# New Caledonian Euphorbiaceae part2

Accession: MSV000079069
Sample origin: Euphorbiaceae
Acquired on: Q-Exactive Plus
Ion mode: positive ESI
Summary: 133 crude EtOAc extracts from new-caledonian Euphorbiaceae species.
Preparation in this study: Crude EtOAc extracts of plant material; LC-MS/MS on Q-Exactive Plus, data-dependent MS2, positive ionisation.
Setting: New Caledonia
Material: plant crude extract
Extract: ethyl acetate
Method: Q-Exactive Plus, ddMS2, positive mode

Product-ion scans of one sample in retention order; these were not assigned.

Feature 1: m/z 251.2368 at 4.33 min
mass/charge | 55.0549 | 57.0706 | 67.0548 | 69.0704 | 71.0862 | 81.0703 | 83.0860 | 93.0704 | 95.0859 | 97.0652 | 97.1015 | 107.0856 | 109.1014 | 111.1170 | 121.1013 | 123.1169 | 135.1169 | 137.1326 | 149.1319 | 204.9287 | 233.2264 | 251.2366
Abundance | 186 | 122 | 334 | 358 | 70 | 727 | 378 | 130 | 1000 | 65 | 300 | 144 | 492 | 117 | 208 | 204 | 145 | 121 | 104 | 80 | 74 | 180

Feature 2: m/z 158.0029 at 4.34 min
mass/charge | 55.9351 | 74.9380 | 76.9335 | 78.9975 | 88.9688 | 90.9481 | 97.0079 | 102.0915 | 106.9922 | 107.9505 | 115.9642 | 117.9596 | 125.0025 | 128.9507 | 135.9453 | 146.9612
Abundance | 213 | 72 | 46 | 181 | 43 | 47 | 248 | 43 | 1000 | 41 | 198 | 156 | 845 | 289 | 139 | 65

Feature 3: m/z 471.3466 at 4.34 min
mass/charge | 69.0704 | 71.0497 | 81.0703 | 95.0858 | 107.0859 | 109.1015 | 119.0856 | 121.1012 | 123.1170 | 127.1117 | 133.1013 | 135.1167 | 147.1164 | 159.1165 | 161.0962 | 161.1326 | 175.1478 | 187.1479 | 189.1634 | 203.1430 | 435.3247 | 453.3357
Abundance | 326 | 287 | 357 | 690 | 406 | 676 | 592 | 1000 | 492 | 472 | 424 | 521 | 352 | 304 | 307 | 501 | 611 | 338 | 344 | 792 | 322 | 278

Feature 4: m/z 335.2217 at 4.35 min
mass/charge | 81.0704 | 93.0702 | 95.0860 | 105.0703 | 107.0858 | 109.1015 | 119.0856 | 121.1013 | 123.1168 | 131.0854 | 133.1013 | 135.1168 | 145.1011 | 147.0804 | 159.1170 | 161.0960 | 165.0910 | 171.1171 | 173.1322 | 177.0909 | 179.1065 | 239.1796
Abundance | 245 | 333 | 195 | 422 | 766 | 384 | 823 | 423 | 265 | 200 | 524 | 205 | 250 | 225 | 216 | 208 | 1000 | 191 | 191 | 219 | 333 | 225

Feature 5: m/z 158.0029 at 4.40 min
mass/charge | 55.9351 | 74.9381 | 76.9335 | 78.9975 | 90.9481 | 97.0080 | 102.0916 | 106.9922 | 107.9507 | 115.9643 | 117.9597 | 125.0026 | 128.9508 | 135.9453 | 146.9612 | 153.9558
Abundance | 208 | 75 | 49 | 188 | 49 | 285 | 46 | 1000 | 51 | 208 | 164 | 932 | 291 | 143 | 72 | 41

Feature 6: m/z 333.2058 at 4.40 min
mass/charge | 93.0703 | 105.0702 | 107.0858 | 109.1014 | 119.0857 | 121.1013 | 131.0856 | 133.1012 | 135.0804 | 145.1012 | 149.0960 | 157.1010 | 161.0961 | 165.0910 | 171.1167 | 173.1324 | 177.0909 | 179.1066 | 237.1632 | 255.1741 | 269.1896 | 297.1846
Abundance | 460 | 461 | 712 | 282 | 1000 | 711 | 320 | 437 | 477 | 331 | 857 | 281 | 562 | 762 | 342 | 307 | 297 | 357 | 282 | 457 | 317 | 306

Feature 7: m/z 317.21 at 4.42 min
mass/charge | 55.0549 | 81.0703 | 83.0860 | 93.0702 | 95.0859 | 105.0702 | 107.0858 | 109.1013 | 119.0855 | 121.1012 | 131.0857 | 133.1011 | 145.1011 | 149.0959 | 150.0993 | 157.1011 | 159.1168 | 161.0960 | 162.0993 | 256.1774 | 270.1931 | 298.1876
Abundance | 805 | 468 | 1000 | 471 | 601 | 654 | 593 | 888 | 938 | 553 | 525 | 627 | 514 | 831 | 722 | 486 | 588 | 617 | 577 | 727 | 488 | 624

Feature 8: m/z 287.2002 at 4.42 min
mass/charge | 81.0704 | 93.0703 | 95.0858 | 105.0702 | 107.0858 | 109.1014 | 119.0856 | 121.1013 | 131.0855 | 133.1012 | 135.1168 | 145.1011 | 157.1010 | 159.1168 | 171.1167 | 173.1323 | 185.1324 | 199.1478 | 227.1792 | 241.1947 | 269.1898 | 287.2001
Abundance | 270 | 447 | 279 | 302 | 813 | 415 | 743 | 931 | 292 | 634 | 411 | 462 | 396 | 382 | 603 | 412 | 405 | 280 | 854 | 260 | 276 | 1000

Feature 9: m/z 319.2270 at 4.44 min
mass/charge | 91.0546 | 95.0860 | 105.0703 | 107.0859 | 109.1017 | 117.0701 | 119.0857 | 121.1014 | 131.0857 | 143.0858 | 145.1013 | 155.0856 | 157.1015 | 159.1169 | 171.1170 | 183.1169 | 185.1326 | 199.1483 | 225.1638 | 243.1744 | 265.1945 | 283.2056
Abundance | 329 | 600 | 596 | 456 | 465 | 366 | 412 | 477 | 1000 | 400 | 756 | 363 | 386 | 454 | 460 | 335 | 665 | 348 | 860 | 848 | 406 | 709

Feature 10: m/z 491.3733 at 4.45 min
mass/charge | 71.0497 | 81.0704 | 95.0860 | 107.0858 | 109.1016 | 119.0857 | 121.1014 | 123.1172 | 127.1118 | 133.1016 | 135.1166 | 145.1014 | 147.1170 | 159.1171 | 161.1328 | 173.1325 | 187.1478 | 189.1639 | 235.1694 | 251.1618 | 253.1938 | 491.3751
Abundance | 407 | 383 | 741 | 598 | 1000 | 565 | 792 | 598 | 484 | 525 | 443 | 492 | 605 | 421 | 653 | 331 | 466 | 585 | 351 | 506 | 326 | 918

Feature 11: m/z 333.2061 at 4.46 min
mass/charge | 81.0704 | 93.0704 | 105.0702 | 107.0859 | 119.0856 | 121.1014 | 131.0858 | 133.1009 | 135.0803 | 145.1010 | 149.0962 | 157.1015 | 161.0963 | 163.1120 | 165.0910 | 171.1167 | 173.1329 | 227.1795 | 255.1753 | 269.1898 | 273.1855 | 297.1842
Abundance | 248 | 373 | 411 | 770 | 1000 | 794 | 310 | 446 | 486 | 269 | 943 | 375 | 608 | 255 | 929 | 293 | 327 | 299 | 395 | 305 | 286 | 402

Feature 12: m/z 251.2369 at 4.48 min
mass/charge | 55.0549 | 57.0706 | 67.0548 | 69.0705 | 79.0547 | 81.0704 | 83.0860 | 93.0700 | 95.0859 | 97.1015 | 98.9845 | 107.0858 | 109.1015 | 111.1169 | 121.1012 | 123.1169 | 135.1169 | 137.1322 | 147.1167 | 204.9285 | 233.2261 | 251.2359
Abundance | 267 | 141 | 397 | 450 | 74 | 919 | 441 | 170 | 1000 | 312 | 444 | 171 | 545 | 114 | 182 | 182 | 168 | 110 | 81 | 106 | 106 | 194

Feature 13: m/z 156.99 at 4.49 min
mass/charge | 74.9380 | 78.9975 | 92.9484 | 97.0079 | 106.9921 | 115.9642 | 125.0025 | 133.9745
Abundance | 220 | 162 | 65 | 283 | 901 | 766 | 1000 | 134

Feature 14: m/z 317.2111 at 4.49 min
mass/charge | 81.0703 | 93.0702 | 95.0859 | 105.0701 | 107.0857 | 109.1013 | 119.0856 | 121.1012 | 123.1168 | 131.0854 | 133.1011 | 145.1011 | 147.1167 | 149.0960 | 159.1166 | 161.0959 | 165.0908 | 171.1165 | 197.1324 | 239.1791 | 257.1896 | 299.2001
Abundance | 393 | 438 | 333 | 489 | 767 | 419 | 1000 | 350 | 343 | 337 | 487 | 401 | 286 | 295 | 369 | 496 | 653 | 380 | 320 | 343 | 509 | 369

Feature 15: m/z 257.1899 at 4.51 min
mass/charge | 81.0704 | 93.0703 | 95.0858 | 101.9502 | 105.0701 | 107.0859 | 109.1014 | 119.0856 | 121.1012 | 131.0855 | 133.1013 | 145.1011 | 157.1011 | 159.1168 | 171.1167 | 173.1324 | 183.1168 | 197.1319 | 197.9742 | 215.1423 | 239.1795 | 257.1897
Abundance | 280 | 319 | 472 | 406 | 691 | 291 | 299 | 757 | 307 | 463 | 485 | 499 | 285 | 503 | 572 | 566 | 315 | 445 | 431 | 332 | 432 | 1000

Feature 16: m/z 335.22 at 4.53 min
mass/charge | 60.0450 | 66.0738 | 67.0550 | 105.0705 | 107.0860 | 109.1015 | 119.0857 | 121.0643 | 133.1017 | 149.0957 | 265.1648 | 322.6830 | 333.1619 | 335.2188
Abundance | 70 | 54 | 75 | 67 | 68 | 84 | 99 | 53 | 60 | 70 | 137 | 54 | 58 | 1000

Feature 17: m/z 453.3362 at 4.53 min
mass/charge | 81.0704 | 93.0702 | 95.0859 | 105.0700 | 107.0858 | 109.1014 | 119.0858 | 121.1013 | 133.1012 | 135.1169 | 145.1012 | 147.1169 | 159.1166 | 161.1320 | 163.1482 | 173.1324 | 175.1480 | 187.1480 | 189.1637 | 201.1638 | 213.1642 | 215.1791
Abundance | 397 | 336 | 722 | 460 | 839 | 702 | 819 | 808 | 634 | 448 | 571 | 320 | 609 | 372 | 284 | 295 | 494 | 626 | 929 | 1000 | 345 | 446

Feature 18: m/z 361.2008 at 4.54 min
mass/charge | 93.0703 | 107.0858 | 131.0854 | 157.1009 | 171.1167 | 173.0959 | 175.1117 | 185.0955 | 199.1114 | 199.1481 | 213.1632 | 215.1422 | 219.1010 | 223.1480 | 237.1632 | 241.1585 | 255.1745 | 265.1583 | 269.1537 | 283.1688 | 301.1797 | 311.1630
Abundance | 599 | 427 | 238 | 384 | 408 | 389 | 246 | 212 | 589 | 189 | 319 | 263 | 355 | 404 | 260 | 1000 | 490 | 296 | 212 | 965 | 823 | 251

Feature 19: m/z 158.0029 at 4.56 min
mass/charge | 55.9351 | 74.9381 | 76.9334 | 78.9975 | 90.9481 | 97.0079 | 102.0917 | 106.9922 | 107.9506 | 115.9643 | 117.9596 | 125.0026 | 128.9508 | 135.9453 | 146.9612
Abundance | 189 | 86 | 56 | 185 | 41 | 264 | 43 | 1000 | 41 | 217 | 173 | 927 | 257 | 123 | 66

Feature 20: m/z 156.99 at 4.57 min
mass/charge | 74.9380 | 78.9975 | 92.9485 | 97.0079 | 106.9922 | 115.9642 | 125.0026 | 133.9746
Abundance | 265 | 156 | 80 | 303 | 916 | 858 | 1000 | 135

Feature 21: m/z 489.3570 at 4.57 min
mass/charge | 81.0702 | 95.0859 | 107.0858 | 109.1014 | 119.0856 | 121.1012 | 123.1168 | 125.0962 | 127.1119 | 133.1010 | 135.1167 | 147.1169 | 149.1325 | 159.1169 | 161.1323 | 163.1479 | 175.1478 | 187.1487 | 189.1637 | 199.1481 | 217.1589 | 425.3406
Abundance | 439 | 674 | 591 | 665 | 424 | 1000 | 719 | 314 | 254 | 350 | 432 | 491 | 327 | 340 | 332 | 285 | 254 | 273 | 356 | 382 | 318 | 310

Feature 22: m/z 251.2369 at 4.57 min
mass/charge | 55.0549 | 57.0706 | 67.0548 | 69.0704 | 79.0546 | 81.0704 | 83.0859 | 93.0703 | 95.0859 | 97.1015 | 107.0859 | 109.1014 | 111.1174 | 121.1012 | 123.1170 | 135.1168 | 137.1322 | 149.1326 | 182.0811 | 204.9280 | 210.0760 | 251.2369
Abundance | 234 | 99 | 359 | 435 | 87 | 877 | 408 | 123 | 1000 | 298 | 155 | 426 | 109 | 230 | 203 | 163 | 100 | 108 | 180 | 160 | 174 | 160

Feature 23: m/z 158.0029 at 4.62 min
mass/charge | 55.9351 | 74.9380 | 76.9334 | 78.9975 | 97.0079 | 102.0917 | 106.9922 | 115.9642 | 117.9596 | 125.0026 | 128.9508 | 135.9452 | 146.9612
Abundance | 180 | 102 | 63 | 189 | 272 | 40 | 1000 | 261 | 198 | 908 | 249 | 121 | 60

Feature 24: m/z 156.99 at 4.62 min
mass/charge | 74.9380 | 78.9975 | 92.9484 | 97.0079 | 106.9922 | 115.9642 | 125.0026 | 133.9746
Abundance | 235 | 165 | 75 | 288 | 914 | 761 | 1000 | 139

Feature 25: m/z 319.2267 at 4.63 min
mass/charge | 81.0703 | 93.0702 | 95.0858 | 105.0702 | 107.0858 | 109.1014 | 119.0857 | 121.1013 | 123.1169 | 131.0856 | 133.1012 | 135.1168 | 145.1011 | 147.1167 | 149.1325 | 161.0959 | 165.0909 | 171.1169 | 177.0907 | 179.1065 | 185.1325 | 241.1948
Abundance | 400 | 439 | 392 | 393 | 922 | 340 | 827 | 425 | 355 | 294 | 568 | 441 | 299 | 242 | 285 | 268 | 1000 | 256 | 371 | 295 | 247 | 357

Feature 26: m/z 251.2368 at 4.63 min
mass/charge | 55.0549 | 57.0705 | 67.0549 | 69.0705 | 81.0704 | 83.0496 | 83.0860 | 93.0703 | 95.0859 | 96.0893 | 97.1017 | 107.0855 | 109.1014 | 121.1013 | 123.1168 | 135.1167 | 147.1167 | 149.1324 | 204.9285 | 233.1535 | 233.2265 | 251.2362
Abundance | 213 | 69 | 378 | 425 | 845 | 79 | 380 | 116 | 1000 | 69 | 275 | 158 | 478 | 239 | 185 | 179 | 78 | 80 | 131 | 82 | 83 | 186

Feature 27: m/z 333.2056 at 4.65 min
mass/charge | 81.0703 | 93.0703 | 95.0859 | 105.0703 | 107.0856 | 109.0650 | 109.1014 | 119.0857 | 121.0648 | 121.1014 | 123.1170 | 131.0858 | 133.1015 | 135.1169 | 145.1012 | 147.1165 | 149.0960 | 157.1011 | 171.1171 | 173.1321 | 211.1480 | 333.2057
Abundance | 215 | 286 | 495 | 660 | 391 | 387 | 322 | 511 | 197 | 311 | 343 | 330 | 283 | 532 | 511 | 188 | 223 | 256 | 280 | 335 | 188 | 1000

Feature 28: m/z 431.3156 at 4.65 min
mass/charge | 95.0859 | 107.0859 | 109.1015 | 119.0858 | 121.1013 | 133.1014 | 135.0805 | 135.1168 | 147.1167 | 149.0961 | 149.1324 | 159.1167 | 163.1482 | 173.1325 | 177.1272 | 187.1480 | 191.1427 | 217.1583 | 231.1736 | 277.1794 | 291.1949 | 431.3154
Abundance | 159 | 93 | 68 | 64 | 132 | 76 | 75 | 105 | 74 | 90 | 79 | 80 | 132 | 127 | 91 | 64 | 83 | 68 | 67 | 79 | 296 | 1000

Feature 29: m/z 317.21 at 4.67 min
mass/charge | 81.0703 | 93.0703 | 95.0859 | 105.0703 | 107.0858 | 109.0648 | 109.1012 | 121.0649 | 121.1013 | 135.0805 | 147.0804 | 149.0961 | 159.1165 | 161.0962 | 185.1323 | 189.1270 | 201.1271 | 203.1427 | 227.1434 | 281.1895 | 299.2013 | 317.2112
Abundance | 218 | 159 | 207 | 152 | 245 | 165 | 158 | 1000 | 179 | 700 | 236 | 206 | 193 | 201 | 207 | 188 | 183 | 158 | 188 | 216 | 193 | 282

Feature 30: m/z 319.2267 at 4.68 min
mass/charge | 81.0702 | 93.0701 | 95.0858 | 105.0701 | 107.0857 | 109.1016 | 119.0857 | 121.1013 | 123.1171 | 131.0855 | 133.1011 | 135.0803 | 135.1166 | 145.1011 | 147.1165 | 159.1166 | 165.0907 | 185.1323 | 241.1944 | 283.2055 | 301.2164 | 319.2259
Abundance | 594 | 420 | 646 | 628 | 959 | 604 | 1000 | 519 | 470 | 638 | 781 | 390 | 459 | 666 | 397 | 561 | 822 | 455 | 621 | 444 | 417 | 452

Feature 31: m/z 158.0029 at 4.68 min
mass/charge | 55.9351 | 74.9380 | 76.9335 | 78.9975 | 90.9480 | 97.0079 | 102.0916 | 106.9922 | 107.9506 | 115.9642 | 117.9596 | 125.0025 | 128.9507 | 135.9453 | 146.9611
Abundance | 174 | 86 | 51 | 193 | 41 | 261 | 44 | 1000 | 40 | 237 | 191 | 928 | 237 | 114 | 65

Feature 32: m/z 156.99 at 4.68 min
mass/charge | 74.9380 | 78.9975 | 92.9485 | 97.0079 | 106.9922 | 115.9642 | 125.0026 | 133.9746
Abundance | 245 | 169 | 81 | 290 | 917 | 854 | 1000 | 148

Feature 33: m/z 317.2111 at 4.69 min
mass/charge | 69.0705 | 81.0703 | 93.0702 | 95.0859 | 107.0858 | 109.1014 | 119.0857 | 121.0649 | 121.1012 | 123.1169 | 135.0804 | 137.0960 | 145.1010 | 147.0803 | 159.1167 | 161.0960 | 189.1273 | 203.1430 | 227.1429 | 281.1897 | 299.2001 | 317.2107
Abundance | 194 | 164 | 236 | 185 | 209 | 198 | 160 | 1000 | 192 | 162 | 685 | 209 | 173 | 260 | 186 | 206 | 229 | 170 | 425 | 231 | 196 | 274

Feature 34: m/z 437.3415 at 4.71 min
mass/charge | 55.0548 | 64.0468 | 69.0705 | 81.0704 | 83.0858 | 95.0858 | 107.0858 | 109.1015 | 119.0858 | 121.1012 | 123.1169 | 133.1012 | 135.1170 | 147.1166 | 173.1324 | 175.1482 | 185.1327 | 187.1117 | 187.1478 | 295.2415 | 419.3311 | 437.3423
Abundance | 293 | 614 | 1000 | 492 | 534 | 750 | 713 | 919 | 350 | 976 | 548 | 458 | 551 | 335 | 438 | 339 | 308 | 340 | 292 | 442 | 475 | 719

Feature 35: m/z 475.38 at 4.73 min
mass/charge | 81.0703 | 95.0858 | 107.0858 | 109.1014 | 119.0857 | 121.1013 | 123.1169 | 127.1118 | 133.1009 | 135.1168 | 147.1166 | 149.0957 | 149.1324 | 161.1324 | 163.1482 | 173.1324 | 175.1479 | 189.1637 | 243.1734 | 335.2574 | 457.3671 | 475.3778
Abundance | 148 | 303 | 232 | 330 | 173 | 378 | 281 | 200 | 199 | 214 | 187 | 132 | 149 | 285 | 112 | 110 | 182 | 274 | 105 | 238 | 128 | 1000

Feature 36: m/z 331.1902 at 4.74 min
mass/charge | 95.0859 | 105.0700 | 107.0859 | 119.0857 | 121.1014 | 123.0806 | 131.0855 | 133.1012 | 135.0804 | 137.0958 | 149.0958 | 157.1009 | 159.1168 | 161.0956 | 165.0911 | 171.1168 | 177.0912 | 179.1061 | 225.1635 | 271.1685 | 285.1847 | 285.8531
Abundance | 268 | 306 | 587 | 1000 | 216 | 273 | 477 | 463 | 221 | 354 | 327 | 223 | 224 | 413 | 379 | 244 | 512 | 397 | 218 | 255 | 219 | 225

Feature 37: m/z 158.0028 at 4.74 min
mass/charge | 55.9351 | 74.9380 | 76.9335 | 78.9975 | 97.0079 | 106.9922 | 115.9642 | 117.9596 | 125.0026 | 128.9508 | 135.9453 | 146.9612
Abundance | 164 | 101 | 62 | 188 | 273 | 1000 | 249 | 200 | 942 | 234 | 110 | 61

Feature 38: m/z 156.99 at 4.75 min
mass/charge | 74.9380 | 78.9975 | 92.9485 | 97.0079 | 106.9922 | 115.9642 | 125.0026 | 133.9746
Abundance | 285 | 159 | 86 | 290 | 901 | 958 | 1000 | 168

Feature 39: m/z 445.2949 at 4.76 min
mass/charge | 95.0859 | 107.0860 | 119.0858 | 121.1012 | 133.1012 | 135.1169 | 145.1008 | 147.0803 | 147.1168 | 161.0960 | 161.1322 | 163.1116 | 175.1478 | 177.1274 | 185.1319 | 187.1478 | 203.1428 | 215.1434 | 221.1528 | 249.1463 | 391.2628 | 409.2724
Abundance | 292 | 204 | 276 | 653 | 294 | 241 | 212 | 240 | 193 | 403 | 345 | 222 | 574 | 299 | 200 | 275 | 1000 | 187 | 318 | 304 | 262 | 236

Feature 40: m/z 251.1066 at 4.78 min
mass/charge | 91.0546 | 105.0338 | 117.0700 | 118.0734 | 129.0699 | 145.0647 | 146.0680 | 173.0597 | 205.1011 | 251.1065
Abundance | 61 | 126 | 575 | 44 | 70 | 1000 | 87 | 191 | 66 | 54

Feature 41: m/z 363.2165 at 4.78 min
mass/charge | 105.0702 | 121.0648 | 131.0855 | 132.0885 | 145.1009 | 147.0800 | 157.1013 | 159.0803 | 159.1165 | 173.0955 | 183.1165 | 187.1119 | 199.1474 | 201.1272 | 201.1637 | 202.1669 | 225.1637 | 243.1741 | 257.1888 | 267.1740 | 285.1843 | 303.1956
Abundance | 108 | 135 | 884 | 72 | 136 | 62 | 146 | 78 | 64 | 84 | 70 | 71 | 89 | 192 | 1000 | 119 | 107 | 350 | 83 | 70 | 135 | 70

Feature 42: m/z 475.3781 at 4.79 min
mass/charge | 64.0101 | 69.0704 | 81.0704 | 95.0857 | 107.0858 | 109.1014 | 119.0855 | 121.1013 | 123.1166 | 127.1118 | 133.1012 | 135.1168 | 147.1163 | 149.0959 | 149.1324 | 161.1323 | 189.1637 | 235.1691 | 243.1734 | 335.2574 | 457.3677 | 475.3781
Abundance | 178 | 88 | 95 | 166 | 109 | 165 | 126 | 232 | 99 | 122 | 114 | 121 | 92 | 114 | 114 | 132 | 96 | 180 | 102 | 234 | 166 | 1000

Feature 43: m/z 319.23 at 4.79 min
mass/charge | 81.0702 | 93.0703 | 95.0860 | 105.0703 | 107.0856 | 109.1016 | 119.0856 | 121.0649 | 121.1013 | 123.1169 | 131.0856 | 133.1010 | 135.0805 | 145.1005 | 147.0805 | 161.0958 | 173.1328 | 175.1116 | 187.1479 | 283.2058 | 301.2163 | 319.2274
Abundance | 289 | 259 | 363 | 243 | 332 | 446 | 419 | 1000 | 328 | 241 | 396 | 294 | 272 | 291 | 285 | 336 | 250 | 249 | 502 | 326 | 290 | 379

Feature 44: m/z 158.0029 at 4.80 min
mass/charge | 55.9351 | 74.9381 | 76.9335 | 78.9975 | 97.0080 | 106.9922 | 115.9643 | 117.9597 | 125.0026 | 128.9508 | 133.9746 | 135.9454 | 146.9613
Abundance | 161 | 106 | 70 | 193 | 293 | 1000 | 289 | 229 | 996 | 221 | 41 | 111 | 61

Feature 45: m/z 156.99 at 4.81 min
mass/charge | 74.9381 | 78.9975 | 92.9485 | 97.0080 | 106.9922 | 115.9643 | 125.0026 | 133.9747
Abundance | 281 | 157 | 87 | 278 | 914 | 992 | 1000 | 179

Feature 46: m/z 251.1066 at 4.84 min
mass/charge | 57.0706 | 67.0548 | 69.0704 | 81.0704 | 83.0861 | 91.0544 | 95.0859 | 97.1016 | 105.0338 | 107.0859 | 109.1014 | 117.0700 | 123.1169 | 129.0699 | 145.0647 | 146.0680 | 173.0597 | 177.1274 | 205.1012 | 251.1060
Abundance | 97 | 88 | 86 | 200 | 83 | 63 | 207 | 59 | 118 | 44 | 96 | 582 | 49 | 79 | 1000 | 75 | 221 | 41 | 82 | 43

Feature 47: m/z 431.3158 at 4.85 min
mass/charge | 95.0859 | 107.0858 | 109.1014 | 119.0857 | 121.1014 | 135.0805 | 135.1169 | 147.1169 | 149.0961 | 149.1325 | 159.1167 | 163.1481 | 173.1324 | 177.1274 | 191.1433 | 195.1380 | 205.1589 | 235.1690 | 243.1741 | 277.1794 | 291.1952 | 431.3155
Abundance | 114 | 83 | 64 | 189 | 129 | 117 | 106 | 65 | 108 | 65 | 82 | 105 | 129 | 89 | 62 | 64 | 68 | 68 | 68 | 82 | 275 | 1000

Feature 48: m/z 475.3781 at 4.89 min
mass/charge | 69.0704 | 81.0703 | 95.0860 | 105.0701 | 107.0860 | 109.1014 | 119.0855 | 121.1014 | 123.1170 | 127.1120 | 133.1012 | 135.1167 | 145.1011 | 147.1168 | 149.1326 | 161.1323 | 173.1323 | 187.1480 | 189.1638 | 191.1427 | 235.1692 | 236.1723
Abundance | 57 | 59 | 96 | 59 | 90 | 122 | 146 | 110 | 73 | 49 | 168 | 89 | 47 | 157 | 49 | 103 | 63 | 66 | 350 | 47 | 1000 | 114

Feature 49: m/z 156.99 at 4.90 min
mass/charge | 74.9381 | 78.9975 | 92.9485 | 97.0080 | 106.9922 | 115.9643 | 125.0026 | 133.9746
Abundance | 291 | 148 | 94 | 299 | 893 | 969 | 1000 | 173

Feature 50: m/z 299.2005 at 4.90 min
mass/charge | 64.0495 | 81.0704 | 93.0703 | 95.0859 | 105.0702 | 107.0857 | 109.0649 | 109.1015 | 119.0856 | 121.1015 | 123.0805 | 145.1010 | 147.1166 | 171.1162 | 197.1322 | 211.1484 | 243.1374 | 253.1946 | 257.1898 | 271.2056 | 281.1898 | 299.2000
Abundance | 251 | 187 | 211 | 246 | 345 | 303 | 195 | 203 | 307 | 194 | 656 | 200 | 236 | 174 | 173 | 187 | 250 | 293 | 1000 | 196 | 470 | 847

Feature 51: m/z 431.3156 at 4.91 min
mass/charge | 81.0702 | 93.0700 | 95.0858 | 107.0859 | 109.1013 | 119.0858 | 121.1010 | 133.1011 | 145.1012 | 147.1166 | 149.0960 | 159.1169 | 161.1325 | 163.1480 | 173.1323 | 175.1478 | 187.1480 | 189.1637 | 235.1691 | 251.1635 | 291.1958 | 431.3170
Abundance | 164 | 169 | 412 | 331 | 205 | 346 | 434 | 291 | 290 | 344 | 185 | 233 | 179 | 223 | 269 | 234 | 391 | 288 | 505 | 379 | 191 | 1000

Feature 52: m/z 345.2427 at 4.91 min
mass/charge | 81.0703 | 95.0858 | 105.0701 | 107.0858 | 109.1014 | 119.0856 | 121.1013 | 133.1012 | 135.1168 | 145.1008 | 147.1167 | 149.1327 | 159.1167 | 161.1322 | 173.1324 | 177.1274 | 187.1478 | 199.1479 | 211.1480 | 229.1581 | 267.2106 | 285.2207
Abundance | 318 | 383 | 317 | 531 | 594 | 309 | 424 | 418 | 260 | 282 | 564 | 261 | 338 | 400 | 511 | 269 | 246 | 400 | 247 | 274 | 693 | 1000

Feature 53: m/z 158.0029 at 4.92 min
mass/charge | 55.9351 | 74.9381 | 76.9335 | 78.9975 | 97.0079 | 102.0917 | 106.9922 | 115.9643 | 117.9597 | 125.0026 | 128.9508 | 133.9747 | 135.9453 | 146.9612
Abundance | 141 | 110 | 74 | 197 | 290 | 50 | 1000 | 303 | 219 | 979 | 195 | 46 | 96 | 52

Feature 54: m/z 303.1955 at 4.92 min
mass/charge | 93.0702 | 95.0859 | 105.0701 | 107.0859 | 109.1014 | 119.0857 | 121.1014 | 123.1169 | 133.1014 | 137.0960 | 145.1013 | 157.1013 | 159.1168 | 161.0960 | 165.0910 | 171.1167 | 173.1323 | 179.1073 | 225.1640 | 243.1742 | 257.1896 | 285.1848
Abundance | 424 | 446 | 316 | 796 | 1000 | 863 | 796 | 263 | 428 | 890 | 266 | 396 | 312 | 297 | 331 | 307 | 325 | 287 | 606 | 480 | 321 | 479

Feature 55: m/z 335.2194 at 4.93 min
mass/charge | 55.0549 | 69.0706 | 81.0703 | 83.0861 | 91.0544 | 93.0704 | 107.0858 | 109.1015 | 119.0853 | 163.1120 | 195.0985 | 211.0941 | 335.2183
Abundance | 60 | 96 | 84 | 54 | 59 | 81 | 129 | 81 | 68 | 91 | 93 | 60 | 1000

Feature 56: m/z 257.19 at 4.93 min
mass/charge | 81.0703 | 95.0859 | 105.0703 | 107.0858 | 109.1015 | 119.0857 | 121.1013 | 123.0807 | 131.0857 | 133.1012 | 145.1012 | 157.1013 | 159.1168 | 169.1013 | 171.1168 | 173.1325 | 183.1169 | 197.1325 | 215.1431 | 215.1785 | 239.1794 | 257.1899
Abundance | 241 | 330 | 400 | 283 | 379 | 625 | 246 | 236 | 268 | 431 | 398 | 316 | 440 | 232 | 546 | 516 | 320 | 488 | 358 | 221 | 480 | 1000

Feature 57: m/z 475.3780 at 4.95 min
mass/charge | 69.0705 | 81.0704 | 95.0859 | 107.0857 | 109.1014 | 119.0857 | 121.1014 | 123.1170 | 127.1119 | 133.1013 | 135.1169 | 147.1168 | 149.0960 | 149.1327 | 159.1169 | 161.1325 | 187.1482 | 189.1637 | 235.1691 | 243.1738 | 335.2573 | 475.3780
Abundance | 83 | 71 | 182 | 120 | 159 | 126 | 166 | 76 | 108 | 158 | 128 | 151 | 110 | 108 | 72 | 130 | 75 | 296 | 729 | 79 | 204 | 1000

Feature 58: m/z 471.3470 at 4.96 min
mass/charge | 64.0156 | 69.0705 | 71.0499 | 81.0703 | 95.0860 | 107.0858 | 109.1015 | 119.0857 | 121.1014 | 123.1169 | 127.1119 | 133.1014 | 135.1169 | 147.1167 | 159.1168 | 161.0960 | 161.1323 | 175.1481 | 187.1482 | 189.1636 | 203.1432 | 249.1461
Abundance | 421 | 305 | 283 | 329 | 464 | 444 | 698 | 545 | 873 | 284 | 525 | 498 | 404 | 392 | 271 | 440 | 495 | 676 | 390 | 344 | 1000 | 357

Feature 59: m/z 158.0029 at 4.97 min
mass/charge | 55.9351 | 74.9380 | 76.9335 | 78.9975 | 97.0079 | 102.0917 | 106.9922 | 115.9642 | 117.9596 | 125.0026 | 128.9508 | 133.9746 | 135.9453 | 146.9612
Abundance | 149 | 117 | 79 | 183 | 294 | 49 | 1000 | 312 | 265 | 993 | 201 | 45 | 97 | 48

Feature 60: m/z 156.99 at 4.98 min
mass/charge | 74.9381 | 78.9975 | 92.9485 | 97.0080 | 106.9922 | 115.9643 | 125.0026 | 133.9746
Abundance | 288 | 148 | 96 | 283 | 865 | 1000 | 969 | 182

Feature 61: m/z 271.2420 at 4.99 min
mass/charge | 69.0705 | 81.0703 | 95.0859 | 105.0701 | 107.0858 | 109.1014 | 119.0855 | 121.1013 | 123.1169 | 133.1014 | 135.1167 | 147.1169 | 149.1324 | 161.1324 | 163.1478 | 175.1480 | 187.1481 | 189.1636 | 201.1636 | 215.1795 | 229.1945 | 271.2417
Abundance | 112 | 247 | 350 | 157 | 172 | 342 | 206 | 280 | 188 | 148 | 219 | 125 | 177 | 201 | 118 | 271 | 196 | 150 | 208 | 273 | 112 | 1000

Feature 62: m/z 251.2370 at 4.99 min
mass/charge | 55.0550 | 57.0705 | 67.0548 | 69.0704 | 81.0704 | 83.0494 | 83.0860 | 93.0703 | 95.0859 | 97.1016 | 107.0857 | 109.1014 | 117.0697 | 121.1011 | 123.1169 | 135.1169 | 137.1322 | 145.0647 | 149.1322 | 204.9273 | 233.2259 | 251.2371
Abundance | 235 | 154 | 414 | 417 | 916 | 86 | 430 | 164 | 1000 | 308 | 145 | 479 | 119 | 230 | 226 | 197 | 97 | 186 | 117 | 158 | 89 | 194

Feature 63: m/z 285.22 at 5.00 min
mass/charge | 81.0704 | 95.0858 | 105.0702 | 107.0857 | 109.1014 | 119.0856 | 121.1012 | 131.0855 | 133.1013 | 145.1012 | 147.1167 | 157.1011 | 159.1167 | 171.1167 | 173.1325 | 197.1324 | 199.1482 | 201.1271 | 215.1428 | 233.8996 | 267.2102 | 285.2206
Abundance | 296 | 530 | 547 | 334 | 433 | 554 | 306 | 422 | 266 | 564 | 269 | 412 | 365 | 346 | 269 | 354 | 381 | 326 | 469 | 418 | 572 | 1000
